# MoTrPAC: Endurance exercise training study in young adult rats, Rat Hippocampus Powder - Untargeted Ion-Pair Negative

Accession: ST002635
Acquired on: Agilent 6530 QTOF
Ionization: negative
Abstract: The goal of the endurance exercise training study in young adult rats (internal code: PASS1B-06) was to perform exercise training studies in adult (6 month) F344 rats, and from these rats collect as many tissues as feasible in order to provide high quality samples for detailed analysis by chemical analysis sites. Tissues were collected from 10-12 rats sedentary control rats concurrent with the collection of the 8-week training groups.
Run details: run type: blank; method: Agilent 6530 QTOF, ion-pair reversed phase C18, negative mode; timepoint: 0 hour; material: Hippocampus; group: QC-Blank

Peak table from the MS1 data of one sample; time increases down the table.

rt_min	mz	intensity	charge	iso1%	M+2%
13.48	935.059	1.1e3	-	-	-
13.48	967.048	1.1e3	-	-	-
13.48	872.052	9.9e2	-	-	-
13.49	879.054	1.9e3	-	-	-
13.49	603.019	1.9e3	-	-	-
13.49	638.035	1.7e3	-	-	-
13.49	712.054	1.6e3	-	-	-
13.49	543.022	1.5e3	-	-	-
13.49	915.060	1.5e3	-	-	-
13.49	945.073	1.3e3	-	-	-
13.49	527.013	1.3e3	-	-	-
13.49	590.016	1.3e3	-	-	-
13.49	943.056	1.0e3	-	-	-
13.49	606.025	1.0e3	-	-	-
13.51	851.050	2.1e3	-	-	-
13.51	774.056	2.0e3	-	-	-
13.51	784.044	1.9e3	-	-	-
13.51	557.009	1.9e3	-	-	-
13.51	859.058	1.9e3	1	58	-
13.51	670.036	1.9e3	-	-	-
13.51	658.039	1.8e3	-	-	-
13.51	873.053	1.8e3	-	-	-
13.51	758.049	1.7e3	-	-	-
13.51	776.041	1.7e3	-	-	-
13.51	752.054	1.7e3	-	-	-
13.51	654.049	1.5e3	-	-	-
13.51	516.968	1.5e3	-	-	-
13.51	598.023	1.5e3	-	-	-
13.51	531.015	1.4e3	-	-	-
13.51	936.064	1.2e3	-	-	-
13.51	906.064	1.1e3	-	-	-
13.51	576.023	9.9e2	-	-	-
13.53	660.047	1.7e3	-	-	-
13.53	768.043	1.4e3	-	-	-
13.53	634.023	1.4e3	-	-	-
13.53	640.029	1.4e3	-	-	-
13.53	559.020	1.3e3	-	-	-
13.53	495.005	1.3e3	-	-	-
13.53	923.059	1.1e3	-	-	-
13.53	931.060	1.0e3	-	-	-
